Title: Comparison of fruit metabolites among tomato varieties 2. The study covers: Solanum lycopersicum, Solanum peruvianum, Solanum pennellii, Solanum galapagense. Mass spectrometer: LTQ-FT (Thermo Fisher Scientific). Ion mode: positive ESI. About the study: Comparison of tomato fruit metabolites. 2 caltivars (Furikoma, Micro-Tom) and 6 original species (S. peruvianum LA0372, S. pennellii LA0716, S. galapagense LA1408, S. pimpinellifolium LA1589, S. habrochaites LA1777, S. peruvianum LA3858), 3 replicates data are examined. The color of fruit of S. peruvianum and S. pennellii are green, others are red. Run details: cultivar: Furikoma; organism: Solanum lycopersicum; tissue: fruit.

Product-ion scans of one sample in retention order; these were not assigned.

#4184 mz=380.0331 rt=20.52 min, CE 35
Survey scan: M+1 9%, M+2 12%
#m/e;Relative
311.905;100

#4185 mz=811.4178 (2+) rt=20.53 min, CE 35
#m/e;Relative
666.194;9
666.950;3
679.937;12
680.540;38
722.767;9
723.460;4
728.079;6
736.947;100
737.914;6
788.361;14
789.091;6
793.728;8
1066.485;5
1164.664;6
1165.534;14
1166.527;5
1221.680;3
1222.554;5

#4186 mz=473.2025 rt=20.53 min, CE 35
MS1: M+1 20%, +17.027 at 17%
#m/e;Relative
207.229;73
225.029;23
247.123;12
303.032;11
304.217;8
310.991;9
342.093;26
344.221;8
376.819;10
400.651;14
412.364;25
413.331;52
429.378;10
432.079;8
437.213;33
454.179;11
455.134;100
463.966;28

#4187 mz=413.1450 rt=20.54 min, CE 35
#m/e;Relative
156.900;13
271.153;11
273.336;12
284.936;10
289.311;22
312.975;21
317.135;15
344.074;39
345.063;100
352.877;37
367.159;15
369.286;8
371.281;14
381.403;29
389.895;15
390.677;13
394.402;63
395.282;97

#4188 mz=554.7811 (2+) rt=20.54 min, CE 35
#m/e;Relative
427.524;33
451.844;46
457.669;32
473.647;32
474.468;41
490.326;37
508.807;39
528.746;36
530.963;58
536.230;59
538.324;53
542.708;58
548.243;100
576.159;54
633.019;54
669.912;43
690.651;83
691.807;37

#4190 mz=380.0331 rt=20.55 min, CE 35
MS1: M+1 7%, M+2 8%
#m/e;Relative
312.013;100

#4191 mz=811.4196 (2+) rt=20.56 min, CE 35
#m/e;Relative
666.236;16
666.999;4
680.216;47
680.951;21
722.984;15
736.778;100
737.483;38
788.472;25
793.686;10
794.469;4
994.429;5
995.502;5
1065.534;5
1066.574;8
1164.656;10
1165.494;19
1166.452;6
1222.563;8

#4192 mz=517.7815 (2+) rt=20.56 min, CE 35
#m/e;Relative
355.348;11
384.165;9
386.120;10
418.734;22
430.280;19
430.932;14
432.177;12
436.489;17
440.325;13
444.286;10
468.795;16
471.061;11
473.260;100
474.460;36
481.277;30
499.165;26
500.089;19
702.616;11

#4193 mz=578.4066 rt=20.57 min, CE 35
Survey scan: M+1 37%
#m/e;Relative
255.283;14
560.424;100
561.428;5

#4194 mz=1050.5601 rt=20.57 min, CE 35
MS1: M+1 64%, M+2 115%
#m/e;Relative
414.394;10
432.375;3
576.475;7
594.436;3
900.637;3
1032.471;100

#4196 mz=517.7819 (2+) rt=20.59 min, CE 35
#m/e;Relative
334.226;14
355.485;15
386.250;14
431.544;34
435.303;15
443.817;23
447.099;13
449.348;13
456.710;19
458.429;11
467.640;15
468.397;19
473.163;100
499.029;56
499.925;26
502.142;12
508.288;40
573.714;16

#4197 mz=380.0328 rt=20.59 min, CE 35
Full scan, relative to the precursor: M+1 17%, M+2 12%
#m/e;Relative
311.948;100

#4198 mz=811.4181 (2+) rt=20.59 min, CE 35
#m/e;Relative
666.330;10
679.934;13
680.555;34
681.561;3
722.957;12
728.017;7
736.989;100
788.527;19
793.664;8
995.361;3
1065.551;4
1066.521;6
1164.682;6
1165.568;14
1166.563;6
1221.543;3
1222.523;6
1223.520;2

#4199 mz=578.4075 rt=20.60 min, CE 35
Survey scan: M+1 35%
#m/e;Relative
255.208;14
560.342;100
561.440;3

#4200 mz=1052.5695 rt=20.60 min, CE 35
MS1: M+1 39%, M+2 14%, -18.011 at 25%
#m/e;Relative
432.411;4
576.522;2
709.727;6
853.604;2
890.130;2
893.332;3
902.695;4
997.660;5
1016.231;2
1033.973;16
1034.577;100

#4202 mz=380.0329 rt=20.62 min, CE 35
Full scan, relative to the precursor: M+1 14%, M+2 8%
#m/e;Relative
311.957;100

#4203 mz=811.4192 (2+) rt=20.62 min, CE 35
#m/e;Relative
666.233;12
667.136;4
680.273;48
681.004;14
722.865;12
723.532;5
727.723;4
736.784;100
737.559;31
788.531;24
793.997;7
801.884;4
1065.473;4
1066.501;7
1164.479;8
1165.496;18
1166.505;6
1222.565;7

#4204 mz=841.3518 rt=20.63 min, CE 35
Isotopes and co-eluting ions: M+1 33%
#m/e;Relative
464.225;6
490.280;5
522.278;19
626.323;13
629.181;7
643.156;34
647.287;35
652.202;26
666.191;5
679.149;100
684.202;87
754.953;6
773.227;12
787.221;7
791.231;34
805.136;33
809.286;57
823.099;44

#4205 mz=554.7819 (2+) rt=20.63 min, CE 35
#m/e;Relative
393.229;22
420.986;21
457.456;29
461.622;22
468.646;24
481.954;27
499.824;22
505.672;29
522.406;29
527.220;22
536.179;41
538.300;22
539.095;32
614.113;37
677.337;23
682.588;21
691.249;100
692.147;24

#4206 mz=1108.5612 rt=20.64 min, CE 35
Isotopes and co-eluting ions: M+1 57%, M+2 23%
#m/e;Relative
1001.398;3
1030.435;10
1048.490;100
1090.520;10

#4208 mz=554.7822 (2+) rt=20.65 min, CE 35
#m/e;Relative
322.234;24
333.582;26
426.515;27
458.725;23
468.805;59
498.592;23
529.946;26
534.031;27
536.108;40
537.324;34
538.526;47
548.517;42
622.585;23
633.746;22
682.774;21
691.065;100
692.033;47
725.848;29

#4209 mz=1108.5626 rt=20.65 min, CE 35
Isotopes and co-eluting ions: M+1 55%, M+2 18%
#m/e;Relative
1001.450;3
1030.414;9
1048.410;100
1090.461;8

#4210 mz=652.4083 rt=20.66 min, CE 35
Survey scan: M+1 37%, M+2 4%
#m/e;Relative
545.363;7
574.391;9
592.367;100
634.380;7

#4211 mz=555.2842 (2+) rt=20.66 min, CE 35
#m/e;Relative
372.839;24
394.337;75
462.196;22
465.297;23
474.064;79
474.823;43
487.440;25
493.442;19
494.889;20
500.763;28
514.123;23
524.638;21
537.152;82
538.439;100
545.862;20
546.735;20
692.173;28
693.036;46

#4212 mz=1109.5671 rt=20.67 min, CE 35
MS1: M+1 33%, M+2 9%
#m/e;Relative
1031.573;8
1049.409;100
1091.554;7

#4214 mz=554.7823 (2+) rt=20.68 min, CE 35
#m/e;Relative
393.261;27
426.432;33
451.879;38
467.398;37
482.320;24
500.112;29
505.789;25
529.091;21
536.287;43
538.105;23
542.519;100
575.721;28
576.921;35
632.909;40
691.109;93
692.036;29
716.972;30
739.679;26

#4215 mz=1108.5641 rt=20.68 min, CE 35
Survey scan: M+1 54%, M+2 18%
#m/e;Relative
1001.412;4
1030.524;9
1048.434;100
1090.442;9

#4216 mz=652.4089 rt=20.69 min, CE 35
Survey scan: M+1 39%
#m/e;Relative
545.327;6
574.390;11
592.415;100
634.369;6

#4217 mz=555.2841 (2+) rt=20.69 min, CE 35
#m/e;Relative
393.170;41
456.138;23
461.687;32
473.417;53
474.497;58
483.144;30
511.303;25
531.630;26
535.430;24
537.185;100
538.196;85
540.359;30
542.937;58
583.435;20
611.991;75
632.920;23
636.378;29
726.311;17

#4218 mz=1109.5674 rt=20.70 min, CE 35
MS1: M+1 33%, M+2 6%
#m/e;Relative
1002.432;2
1030.599;2
1031.564;9
1048.628;28
1049.492;100
1090.789;3
1091.595;8
